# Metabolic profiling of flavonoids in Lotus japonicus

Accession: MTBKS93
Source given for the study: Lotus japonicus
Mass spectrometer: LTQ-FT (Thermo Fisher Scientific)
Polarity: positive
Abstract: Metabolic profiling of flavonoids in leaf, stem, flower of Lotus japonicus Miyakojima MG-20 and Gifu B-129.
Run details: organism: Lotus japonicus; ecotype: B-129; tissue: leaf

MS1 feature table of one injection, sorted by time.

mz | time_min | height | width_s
405.4542 | 51.96 | 8.8e3 | 71
405.4648 | 52.06 | 1.5e4 | 11
203.0959 | 52.13 | 1.2e4 | 10
610.2711 | 52.16 | 1.2e4 | 20
407.5006 | 52.16 | 1.0e4 | 15
203.0940 | 52.16 | 8.1e3 | 7
203.0956 | 52.28 | 1.1e4 | 8
270.3087 | 52.28 | 8.7e3 | 6
405.4656 | 52.31 | 1.6e4 | 19
308.0009 | 52.36 | 7.7e3 | 50
405.2074 | 52.47 | 2.0e4 | 11
304.6456 | 52.49 | 1.6e4 | 7
610.2714 | 52.53 | 1.2e4 | 26
1123.6791 | 52.56 | 1.5e4 | 62
818.9577 | 52.56 | 9.8e3 | 16
309.9982 | 52.56 | 7.5e3 | 26
270.1431 | 52.58 | 1.3e4 | 15
270.3098 | 52.58 | 1.1e4 | 21
308.0014 | 52.58 | 8.3e3 | 19
408.4997 | 52.63 | 1.0e4 | 19
457.9694 | 52.67 | 2.4e4 | 19
407.4996 | 52.67 | 1.8e4 | 22
842.3807 | 52.67 | 1.8e4 | 19
304.6453 | 52.67 | 1.6e4 | 14
305.1434 | 52.67 | 1.2e4 | 26
459.9666 | 52.67 | 1.1e4 | 19
203.0970 | 52.67 | 1.0e4 | 12
405.7105 | 52.71 | 1.5e4 | 14
203.0959 | 52.71 | 1.1e4 | 21
308.0007 | 52.89 | 8.1e3 | 7
405.2154 | 52.93 | 1.8e4 | 9
304.6450 | 52.93 | 1.6e4 | 7
407.4964 | 52.98 | 2.0e4 | 13
203.0962 | 52.98 | 1.2e4 | 11
408.5003 | 52.98 | 1.0e4 | 15
406.4977 | 52.98 | 7.8e3 | 38
408.4956 | 53.01 | 2.1e4 | 9
270.1414 | 53.01 | 1.2e4 | 14
409.4934 | 53.01 | 1.0e4 | 35
407.4998 | 53.16 | 1.9e4 | 20
304.6453 | 53.16 | 1.6e4 | 10
203.0963 | 53.16 | 1.0e4 | 8
407.5027 | 53.16 | 9.9e3 | 6
441.9553 | 53.21 | 1.1e4 | 68
270.3082 | 53.24 | 1.1e4 | 15
816.9615 | 53.31 | 1.9e4 | 36
610.2706 | 53.31 | 1.2e4 | 20
818.9586 | 53.31 | 1.1e4 | 46
405.2032 | 53.31 | 1.1e4 | 63
304.6449 | 53.36 | 1.6e4 | 7
407.5023 | 53.36 | 9.5e3 | 7
309.9981 | 53.39 | 8.4e3 | 20
406.4972 | 53.55 | 8.2e3 | 23
457.9690 | 53.59 | 2.3e4 | 23
841.8801 | 53.59 | 2.2e4 | 23
405.2135 | 53.59 | 1.9e4 | 21
812.4235 | 53.59 | 1.6e4 | 23
270.3095 | 53.59 | 1.1e4 | 19
409.4925 | 53.70 | 9.5e3 | 21
203.0963 | 53.78 | 1.2e4 | 28
610.2710 | 53.85 | 1.2e4 | 25
841.3794 | 53.96 | 2.5e4 | 12
611.2891 | 53.96 | 2.4e4 | 39
408.4941 | 53.96 | 2.1e4 | 20
305.1435 | 53.96 | 1.2e4 | 11
409.4927 | 53.96 | 1.1e4 | 59
531.2764 | 53.96 | 9.1e3 | 278
813.9963 | 54.00 | 2.7e4 | 271
407.4954 | 54.00 | 2.0e4 | 39
304.6436 | 54.00 | 1.8e4 | 13
455.9718 | 54.00 | 1.7e4 | 14
811.3957 | 54.00 | 1.4e4 | 56
270.3103 | 54.00 | 1.1e4 | 31
407.5006 | 54.00 | 1.0e4 | 7
406.4973 | 54.00 | 7.9e3 | 20
409.4959 | 54.03 | 9.5e3 | 16
1103.7044 | 54.12 | 2.1e4 | 198
1101.6536 | 54.12 | 9.3e3 | 224
405.2076 | 54.25 | 2.4e4 | 16
304.6378 | 54.25 | 1.3e4 | 29
610.2712 | 54.25 | 1.2e4 | 22
818.9584 | 54.25 | 1.1e4 | 66
304.6446 | 54.29 | 1.6e4 | 11
308.0010 | 54.29 | 8.6e3 | 109
406.4967 | 54.29 | 7.6e3 | 28
405.2151 | 54.37 | 1.8e4 | 13
203.0961 | 54.37 | 1.1e4 | 12
407.5017 | 54.37 | 9.7e3 | 10
270.1417 | 54.48 | 1.1e4 | 14
408.4997 | 54.48 | 1.1e4 | 23
309.9978 | 54.52 | 8.1e3 | 43
1361.2594 | 54.54 | 8.3e3 | 103
405.2148 | 54.56 | 1.8e4 | 11
405.4655 | 54.56 | 1.5e4 | 9
407.5017 | 54.56 | 9.6e3 | 8
409.4948 | 54.56 | 9.4e3 | 13
270.1420 | 54.69 | 1.1e4 | 6
270.1395 | 54.69 | 8.5e3 | 13
405.2158 | 54.74 | 1.8e4 | 8
441.9552 | 54.93 | 1.1e4 | 53
305.1429 | 54.99 | 1.1e4 | 15
203.0960 | 55.02 | 1.1e4 | 6
270.3090 | 55.02 | 1.0e4 | 13
304.6449 | 55.12 | 1.6e4 | 14
203.0958 | 55.12 | 1.0e4 | 16
816.9610 | 55.16 | 2.0e4 | 26
818.9581 | 55.16 | 1.0e4 | 22
439.9577 | 55.18 | 2.1e4 | 259
304.6375 | 55.18 | 1.2e4 | 21
610.2707 | 55.22 | 1.2e4 | 21
405.2028 | 55.22 | 9.8e3 | 21
441.9553 | 55.26 | 1.1e4 | 22
203.0948 | 55.32 | 1.0e4 | 11
308.0011 | 55.35 | 8.5e3 | 26
457.9697 | 55.37 | 2.3e4 | 10
812.4243 | 55.37 | 1.7e4 | 10
304.6451 | 55.37 | 1.6e4 | 8
408.4931 | 55.41 | 1.7e4 | 10
409.4942 | 55.61 | 1.0e4 | 20
550.8535 | 55.61 | 7.5e3 | 15
457.9686 | 55.64 | 2.3e4 | 16
270.1392 | 55.64 | 9.1e3 | 9
270.1414 | 55.64 | 8.2e3 | 18
309.9980 | 55.72 | 8.2e3 | 26
408.4935 | 55.74 | 2.0e4 | 18
459.9663 | 55.74 | 1.1e4 | 6
408.5003 | 55.74 | 9.7e3 | 11
308.0009 | 55.74 | 8.7e3 | 29
305.1436 | 55.93 | 1.1e4 | 16
203.0954 | 55.93 | 1.1e4 | 22
270.3086 | 55.93 | 1.0e4 | 6
408.4997 | 55.93 | 9.5e3 | 6
304.6452 | 55.97 | 1.6e4 | 10
407.5025 | 55.97 | 9.0e3 | 9
270.1398 | 55.97 | 9.0e3 | 21
439.9575 | 56.02 | 2.0e4 | 22
610.2705 | 56.02 | 1.1e4 | 12
441.9554 | 56.11 | 1.1e4 | 44
270.3092 | 56.20 | 1.1e4 | 16
305.1426 | 56.27 | 1.1e4 | 13
610.2731 | 56.27 | 1.1e4 | 12
270.1389 | 56.27 | 8.7e3 | 8
203.0940 | 56.27 | 7.6e3 | 10
816.9657 | 56.30 | 1.7e4 | 12
270.1416 | 56.30 | 1.3e4 | 14
203.0964 | 56.30 | 1.1e4 | 15
457.9697 | 56.33 | 2.1e4 | 18
842.3809 | 56.33 | 1.8e4 | 16
405.4659 | 56.33 | 1.6e4 | 8
405.7114 | 56.33 | 1.6e4 | 9
409.4960 | 56.33 | 9.2e3 | 14
308.0011 | 56.37 | 8.4e3 | 37
309.9982 | 56.37 | 8.3e3 | 34
816.9606 | 56.44 | 1.6e4 | 9
304.6368 | 56.44 | 1.2e4 | 11
610.2704 | 56.44 | 1.1e4 | 9
203.0954 | 56.46 | 1.1e4 | 21
408.4984 | 56.52 | 1.8e4 | 32
407.4970 | 56.56 | 1.7e4 | 10
405.4644 | 56.56 | 1.6e4 | 9
270.1431 | 56.56 | 1.3e4 | 7
270.3096 | 56.56 | 1.1e4 | 12
407.5007 | 56.56 | 9.0e3 | 10
309.9978 | 56.70 | 8.5e3 | 25
610.2709 | 56.88 | 1.2e4 | 26
